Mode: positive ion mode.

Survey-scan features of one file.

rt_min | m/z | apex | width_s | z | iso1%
12.58 | 102.513 | 1.5e1 | 34 | - | -
12.58 | 114.969 | 1.5e1 | 7 | - | -
12.58 | 100.483 | 9.1e0 | 11 | - | -
12.60 | 278.065 | 9.1e0 | 8 | - | -
12.60 | 373.115 | 6.1e0 | 7 | - | -
12.62 | 143.001 | 1.6e1 | 6 | - | -
12.63 | 119.968 | 1.2e1 | 13 | - | -
12.63 | 252.873 | 1.0e1 | 11 | - | -
12.63 | 128.961 | 6.1e0 | 13 | - | -
12.65 | 154.974 | 1.4e1 | 12 | - | -
12.65 | 144.972 | 1.1e1 | 10 | - | -
12.65 | 225.442 | 4.1e0 | 9 | - | -
12.67 | 391.298 | 1.1e1 | 10 | - | -
12.70 | 284.921 | 1.2e1 | 8 | - | -
12.72 | 125.973 | 8.1e0 | 8 | - | -
12.72 | 113.018 | 8.1e0 | 9 | - | -
12.72 | 186.935 | 7.1e0 | 12 | - | -
12.72 | 108.967 | 6.1e0 | 6 | - | -
12.72 | 128.035 | 5.5e0 | 6 | - | -
12.74 | 440.392 | 8.1e0 | 11 | - | -
12.77 | 391.305 | 1.8e1 | 10 | - | -
12.77 | 297.101 | 1.5e1 | 5 | - | -
12.77 | 112.525 | 1.5e1 | 11 | - | -
12.80 | 133.940 | 7.1e0 | 6 | - | -
12.82 | 153.968 | 1.1e1 | 20 | - | -
12.82 | 185.938 | 8.1e0 | 8 | - | -
12.82 | 100.104 | 6.1e0 | 7 | - | -
12.82 | 454.404 | 5.1e0 | 10 | - | -
12.84 | 137.970 | 1.6e1 | 8 | - | -
12.84 | 250.880 | 1.5e1 | 6 | - | -
12.84 | 108.965 | 9.0e0 | 5 | - | -
12.85 | 135.979 | 1.4e1 | 12 | - | -
12.87 | 146.963 | 9.1e0 | 14 | - | -
12.87 | 112.971 | 9.0e0 | 17 | - | -
12.87 | 484.407 | 7.1e0 | 9 | - | -
12.87 | 158.004 | 5.1e0 | 10 | - | -
12.87 | 211.436 | 4.1e0 | 14 | - | -
12.89 | 391.309 | 1.1e1 | 9 | - | -
12.91 | 143.002 | 1.6e1 | 8 | - | -
12.91 | 291.904 | 1.4e1 | 7 | - | -
